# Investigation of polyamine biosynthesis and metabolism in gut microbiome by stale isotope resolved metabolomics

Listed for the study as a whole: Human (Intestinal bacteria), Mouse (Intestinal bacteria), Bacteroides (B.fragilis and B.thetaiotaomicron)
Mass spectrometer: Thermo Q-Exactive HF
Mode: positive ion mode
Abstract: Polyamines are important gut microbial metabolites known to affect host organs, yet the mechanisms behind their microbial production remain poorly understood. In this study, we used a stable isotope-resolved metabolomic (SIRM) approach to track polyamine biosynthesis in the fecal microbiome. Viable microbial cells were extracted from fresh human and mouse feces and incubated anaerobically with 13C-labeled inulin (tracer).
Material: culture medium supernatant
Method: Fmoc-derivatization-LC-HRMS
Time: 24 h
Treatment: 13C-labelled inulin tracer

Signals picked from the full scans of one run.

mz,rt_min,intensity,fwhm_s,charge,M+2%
80.050,3.07,1.1e6,11,-,-
85.065,3.07,9.8e5,36,-,-
87.081,3.07,8.8e5,85,-,-
130.008,3.08,9.7e5,14,-,-
137.132,3.09,8.5e5,59,-,-
149.045,3.09,6.6e5,3,-,-
102.128,3.10,1.1e6,2,-,-
135.117,3.11,1.2e6,3,-,-
149.045,3.11,6.4e5,1,-,-
249.123,3.11,2.3e6,7,1,-
102.128,3.12,1.0e6,7,-,-
100.076,3.13,1.1e6,18,-,-
143.039,3.13,5.3e5,22,-,-
135.117,3.14,1.2e6,2,-,-
149.045,3.14,6.2e5,2,-,-
136.021,3.16,1.7e6,4,-,-
81.070,3.17,2.2e6,5,-,-
80.050,3.17,1.0e6,4,-,-
130.008,3.17,9.4e5,5,-,-
149.045,3.17,6.4e5,2,-,-
294.173,3.17,6.1e5,6,-,-
227.139,3.17,5.5e5,8,-,-
172.042,3.18,8.0e5,1,-,-
144.175,3.18,7.7e5,6,1,-
143.143,3.19,7.9e5,17,-,-
114.091,3.20,2.5e6,11,-,-
89.060,3.21,3.0e6,60,-,-
101.096,3.21,1.6e6,11,-,-
135.117,3.21,1.3e6,5,-,-
599.389,3.21,1.0e6,6,1,12
149.045,3.21,6.3e5,1,-,-
290.189,3.21,6.1e5,6,3,-
136.021,3.21,1.7e6,5,-,-
80.050,3.21,9.9e5,4,-,-
130.008,3.21,8.6e5,1,-,-
121.101,3.21,8.3e5,14,-,-
128.951,3.22,1.4e6,55,-,-
130.966,3.22,6.0e5,15,-,-
113.096,3.23,5.8e5,7,-,-
327.201,3.23,2.9e6,5,1,-
251.082,3.23,2.5e6,7,-,-
179.092,3.24,1.8e6,6,-,-
149.045,3.24,5.9e5,3,-,-
245.095,3.24,5.4e5,10,1,-
102.128,3.25,1.0e6,7,-,-
372.259,3.25,9.5e5,6,-,-
197.103,3.25,7.5e5,6,1,-
177.085,3.25,1.2e6,6,-,-
130.008,3.26,8.3e5,2,-,-
192.015,3.27,7.9e5,8,-,-
137.060,3.27,5.8e5,5,-,-
97.065,3.27,5.1e5,118,-,-
80.050,3.27,1.1e6,2,-,-
149.045,3.28,6.5e5,1,-,-
180.102,3.29,2.5e6,7,1,12
121.065,3.29,1.5e6,3,1,-
149.045,3.31,6.3e5,3,-,-
79.055,3.31,2.0e6,8,-,-
274.118,3.32,2.6e6,7,1,-
135.117,3.33,1.2e6,4,-,-
91.039,3.34,1.9e6,8,-,-
106.992,3.35,5.5e5,87,-,-
81.070,3.35,2.1e6,12,-,-
80.050,3.35,1.0e6,6,-,-
100.076,3.35,8.6e5,24,-,-
136.021,3.36,1.7e6,5,-,-
102.128,3.36,1.0e6,3,-,-
172.006,3.36,1.0e6,7,1,-
130.065,3.37,1.1e6,10,1,-
81.070,3.39,2.0e6,3,-,-
91.039,3.39,1.7e6,1,-,-
244.108,3.39,1.1e6,6,1,-
149.977,3.39,1.3e6,10,-,-
135.117,3.39,1.1e6,2,-,-
129.127,3.40,9.2e5,177,-,-
149.045,3.41,5.8e5,2,-,-
136.021,3.41,1.6e6,2,-,-
290.186,3.41,1.1e6,5,1,24
306.181,3.42,5.2e5,5,1,-
101.096,3.43,1.5e6,3,-,-
101.096,3.44,1.4e6,2,-,-
231.112,3.45,1.1e6,6,1,-
80.050,3.45,1.1e6,12,-,-
599.389,3.45,7.5e5,5,1,9
130.008,3.46,8.5e5,8,-,-
149.045,3.46,6.1e5,3,-,-
169.076,3.48,2.8e6,6,1,-
120.024,3.48,9.8e5,28,-,-
112.076,3.48,5.4e5,7,-,-
81.070,3.48,2.3e6,5,-,-
136.021,3.48,1.7e6,9,-,-
267.112,3.48,6.1e5,5,1,-
102.128,3.49,1.0e6,11,-,-
245.186,3.50,5.0e5,5,-,-
251.082,3.51,8.7e5,7,1,-
121.101,3.51,7.5e5,11,-,-
231.096,3.52,1.2e6,6,-,-
295.195,3.52,5.4e5,6,3,-
135.117,3.53,1.2e6,8,-,-
245.095,3.53,7.1e5,9,1,-
278.185,3.53,1.7e6,5,2,-
219.113,3.54,1.1e6,6,1,-
134.054,3.54,8.2e5,2,-,-
294.861,3.55,1.0e6,7,-,-
150.027,3.56,9.6e5,45,-,-
371.227,3.56,1.8e6,5,1,-
416.285,3.56,6.7e5,5,1,-
229.118,3.56,5.4e5,5,-,-
81.070,3.57,2.2e6,2,-,-
186.132,3.58,2.1e6,6,1,-
236.112,3.58,5.1e5,7,1,-
376.150,3.59,8.8e5,5,1,-
149.045,3.59,6.0e5,3,-,-
172.112,3.59,5.3e5,6,1,-
81.070,3.59,1.9e6,3,-,-
79.055,3.60,1.9e6,33,-,-
135.058,3.60,7.6e5,6,-,-
212.068,3.61,1.2e6,6,1,10
132.048,3.61,1.1e6,6,-,-
143.143,3.63,7.9e5,21,-,-
288.134,3.63,7.6e5,8,-,-
91.039,3.63,1.8e6,25,-,-
278.178,3.63,1.2e6,6,-,-
149.045,3.63,6.1e5,2,-,-
295.185,3.64,1.6e6,6,-,-
313.215,3.64,1.4e6,6,-,-
292.201,3.64,1.1e6,5,2,-
231.169,3.64,7.2e5,6,-,-
260.167,3.64,6.3e5,6,-,-
318.170,3.64,1.2e6,4,-,-
102.128,3.64,1.1e6,7,-,-
137.060,3.64,5.6e5,31,-,-
276.162,3.65,2.1e6,5,-,-
258.152,3.65,9.9e5,5,-,-
120.024,3.65,8.9e5,10,-,-
149.045,3.65,6.4e5,3,-,-
275.159,3.65,6.2e5,4,-,-
316.155,3.66,2.4e6,4,-,-
315.151,3.66,6.4e5,4,-,-
170.117,3.67,8.9e5,6,-,-
292.166,3.67,1.5e6,5,-,-
80.050,3.68,9.7e5,3,-,-
229.153,3.68,9.4e5,5,-,-
199.115,3.68,5.1e5,4,-,-
81.070,3.69,2.2e6,5,-,-
270.181,3.69,9.6e5,5,-,-
120.024,3.70,1.0e6,39,-,-
227.081,3.71,7.7e5,5,1,-
120.039,3.72,1.9e6,2,-,-
121.101,3.72,7.9e5,17,-,-
207.113,3.72,1.3e6,6,1,-
108.053,3.72,1.1e6,49,-,-
80.050,3.72,1.0e6,4,-,-
300.217,3.73,8.4e5,5,1,-
328.176,3.73,2.4e6,8,1,-
328.198,3.73,1.1e6,6,3,-
183.113,3.74,1.5e6,7,1,-
118.032,3.75,1.7e6,7,-,-
149.045,3.75,6.4e5,10,-,-
226.047,3.75,3.0e6,6,1,9
120.039,3.75,2.8e6,3,1,5
130.008,3.75,8.0e5,5,-,-
102.092,3.75,7.5e5,163,-,-
225.043,3.75,6.5e5,23,-,-
136.076,3.76,1.1e6,2,-,-
143.039,3.76,5.6e5,37,-,-
224.041,3.76,1.9e6,6,-,-
136.021,3.77,1.7e6,5,-,-
248.029,3.77,8.1e5,4,-,-
246.023,3.77,6.1e5,4,1,-
120.039,3.78,2.1e6,3,-,-
85.065,3.78,9.2e5,22,-,-
183.092,3.79,1.7e6,5,1,-
258.123,3.79,1.5e6,6,1,-
212.118,3.79,6.7e5,5,1,-
130.065,3.79,6.7e5,7,-,-
87.045,3.79,5.8e5,15,-,-
81.070,3.79,2.1e6,3,-,-
136.076,3.79,1.7e6,5,1,-
433.283,3.79,1.2e6,5,-,-
253.095,3.80,1.2e6,5,1,9
255.101,3.80,1.2e6,5,1,10
130.966,3.80,5.1e5,60,-,-
415.253,3.81,1.0e6,5,1,-
91.039,3.83,1.8e6,7,-,-
87.045,3.84,6.8e5,39,-,-
115.039,3.84,2.5e6,6,1,-
284.074,3.84,5.7e5,7,-,-
135.117,3.85,1.1e6,19,-,-
130.008,3.85,8.5e5,4,-,-
83.086,3.87,7.7e5,36,1,-
167.118,3.88,6.2e5,6,1,-
111.117,3.88,5.6e5,230,-,-
102.128,3.89,1.0e6,14,-,-
414.048,3.89,2.1e6,5,1,85
418.042,3.89,6.6e5,5,1,-
149.045,3.89,5.6e5,3,-,-
419.003,3.91,1.7e6,5,1,100
136.021,3.91,1.6e6,9,-,-
304.201,3.91,6.2e5,5,1,-
